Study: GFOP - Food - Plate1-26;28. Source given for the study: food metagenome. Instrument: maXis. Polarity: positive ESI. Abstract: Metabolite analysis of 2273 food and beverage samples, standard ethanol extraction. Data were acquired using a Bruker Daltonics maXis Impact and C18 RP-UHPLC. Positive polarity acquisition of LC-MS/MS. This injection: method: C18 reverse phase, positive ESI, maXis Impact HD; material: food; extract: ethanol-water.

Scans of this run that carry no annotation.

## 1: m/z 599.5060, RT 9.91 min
319.2251	999
301.2147	320
599.5076	205
320.2275	158
579.4417	109
597.4489	67
302.2166	65
109.1022	58
319.1841	50
261.2207	47

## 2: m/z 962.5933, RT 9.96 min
962.5904	999
683.3627	52
681.3509	49
177.0561	31
337.2735	17
684.3663	17
261.2207	15
353.2704	15
682.3441	13
799.5313	12

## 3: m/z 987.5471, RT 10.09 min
177.0553	999
163.0392	394
793.4907	138
178.0578	123
807.5065	109
145.0290	99
413.1224	80
794.4942	70
808.5073	51

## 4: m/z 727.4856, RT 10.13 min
285.2430	999
337.2748	851
313.2752	518
547.4734	426
335.2596	277
320.2585	243
338.2813	198
286.2446	156
548.4765	124
336.2602	98

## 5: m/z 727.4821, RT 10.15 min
727.4729	999
313.2747	739
335.2594	545
285.2412	272
337.2738	245
320.2591	245
314.2772	176
547.4732	106
336.2627	105
709.4791	96

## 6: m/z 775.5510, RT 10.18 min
184.0734	999
117.0911	210
459.2548	164
389.2524	149
737.5076	143
563.3782	131
505.3334	126
621.4192	115
447.2981	111
335.2597	99

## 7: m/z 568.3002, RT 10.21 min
566.5637	999
184.1700	644
310.3094	205
282.2812	189
278.9999	147
359.1530	118
381.0334	113
366.3712	102
337.2766	101
263.2392	101

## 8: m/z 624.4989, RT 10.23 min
622.0303	999
540.0072	112
477.9912	44

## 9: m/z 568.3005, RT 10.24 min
566.5634	999
184.1698	557
282.2797	212
310.3111	210
185.1742	117
279.0029	114
366.3737	112
440.1788	83
170.1526	80
190.9656	72

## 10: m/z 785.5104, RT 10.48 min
785.5135	999
184.0735	179
767.4814	83
195.0014	74
455.2179	43
475.2873	42
433.2341	42
337.2730	38
762.5169	35
768.4827	35

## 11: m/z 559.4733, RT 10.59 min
304.2647	999
305.2686	193
322.2744	175
391.2052	120
447.2688	92
95.0861	72
504.3335	54
282.2800	49
261.2190	49
448.2646	46

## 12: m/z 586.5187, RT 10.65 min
304.2641	999
306.2789	330
305.2664	225
322.2747	205
177.0538	117
307.2816	76
324.2878	64
558.0183	63
308.2946	57
261.2228	52

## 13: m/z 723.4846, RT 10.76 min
163.0392	999
262.2533	540
295.0591	187
280.2649	111
164.0425	109
546.5184	105
708.5867	85
263.2579	65
547.5297	62
116.0704	47

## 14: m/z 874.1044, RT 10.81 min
874.1030	999
872.5846	65
184.0738	60
505.3368	41
563.3774	39
871.6881	38
738.5079	33
853.5812	33
621.4053	29
99.0807	26

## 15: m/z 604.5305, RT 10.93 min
306.2802	999
324.2902	207
307.2832	197
325.2919	51

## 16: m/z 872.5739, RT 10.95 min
872.5759	999
200.1224	64
591.3679	41
417.2463	41
870.5990	38
533.3303	36
87.0456	33
765.4984	29
850.0945	27
870.0919	25

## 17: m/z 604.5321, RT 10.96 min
306.2800	999
324.2906	559
307.2827	212
325.2925	132
308.2940	80
342.3006	61

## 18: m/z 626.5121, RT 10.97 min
623.0324	999
624.0352	307
626.5129	238
541.0092	107
559.0211	46
478.9898	42

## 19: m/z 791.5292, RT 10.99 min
791.5287	999
535.2887	76
511.2917	66
536.2939	39
615.4985	33
512.2933	18
616.5003	17
184.0707	14
507.2919	13
491.2973	13

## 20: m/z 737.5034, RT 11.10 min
599.5051	999
177.0547	715
600.5087	273
163.0393	207
178.0574	118
306.2792	118
145.0283	108
263.2398	105
337.2758	78
304.2613	68

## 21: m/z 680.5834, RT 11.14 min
677.5556	999
386.3432	260
678.5555	248
384.3261	126
513.2568	114
263.2369	102
635.5480	96
337.2790	90
625.3810	72
322.2762	67

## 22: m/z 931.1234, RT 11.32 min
931.1212	999
707.4560	61
591.3715	45
649.4135	36
765.5036	31
229.1413	30
928.6304	30
417.2478	25
87.0442	23
157.1185	21

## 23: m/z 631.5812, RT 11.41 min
306.2797	999
324.2906	434
307.2827	204
628.5312	147
325.2947	90
629.5320	77

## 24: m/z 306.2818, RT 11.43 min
306.2795	999
98.0621	108
154.1218	51

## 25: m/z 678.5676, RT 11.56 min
678.5651	999
339.2881	155
337.2700	108
280.2643	93
636.5506	88
322.2790	66
263.2394	56
109.1023	45
245.2280	42

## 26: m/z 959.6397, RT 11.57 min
959.6401	999
87.0455	45

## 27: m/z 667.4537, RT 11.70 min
667.4537	999
651.4413	59
467.3109	51
438.2976	45

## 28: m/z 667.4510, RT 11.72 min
667.4528	999
665.5385	35
651.4413	26
438.2861	24
389.2502	22
664.5302	21

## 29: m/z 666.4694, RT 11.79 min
495.2688	999
551.3312	630
663.4597	434
607.4020	383
552.3311	302
496.2817	293
608.4067	287
608.3741	239
664.4576	228
439.2018	222

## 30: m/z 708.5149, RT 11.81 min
551.3299	999
663.4575	930
607.3929	900
495.2695	605
664.4576	526
608.3972	467
552.3334	339
496.2723	169
665.4626	117
609.3999	105

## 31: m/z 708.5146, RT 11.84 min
607.3937	999
663.4557	928
551.3315	898
495.2693	573
664.4587	452
608.3969	439
552.3350	361
496.2700	198
665.4620	96
609.3986	95

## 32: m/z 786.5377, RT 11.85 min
124.0876	999
125.0827	401
607.3923	236
663.4564	220
551.3302	192
123.0912	175
495.2701	119
608.3964	104
664.4591	102
552.3354	76

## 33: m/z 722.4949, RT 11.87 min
685.4388	999
686.4418	270
607.3940	237
551.3304	209
495.2672	185
663.4578	165
608.3970	92
552.3339	88
664.4600	86
496.2718	63

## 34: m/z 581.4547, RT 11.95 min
581.4547	999
282.2793	356
579.3550	247
299.3098	205
281.2993	136
537.5406	84
282.3152	81
283.2886	57
254.2777	43
300.3073	34

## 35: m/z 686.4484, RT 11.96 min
686.7969	999
686.4490	963
685.4377	733
686.1233	457
686.2693	50

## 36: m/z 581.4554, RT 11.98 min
282.2816	999
579.3489	602
581.4544	533
299.3049	440
254.2860	214
537.5364	191
281.2947	186
283.2867	115
300.3134	108
538.5339	84

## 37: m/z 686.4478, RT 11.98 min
686.4505	999
615.5059	89
510.3207	66
671.1105	63

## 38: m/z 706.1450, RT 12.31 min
706.1482	999
438.2847	53

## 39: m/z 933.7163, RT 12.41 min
933.7199	999
931.1386	99
637.4838	68
931.6293	63
930.6155	60
638.4827	53
932.1401	51
653.4804	45
931.5751	33

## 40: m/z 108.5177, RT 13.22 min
57.9373	999
106.0154	965
101.9490	953
97.0086	576
87.0036	436
87.9984	364

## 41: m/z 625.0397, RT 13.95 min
622.0287	999
623.0321	172
540.0061	102
558.0170	40
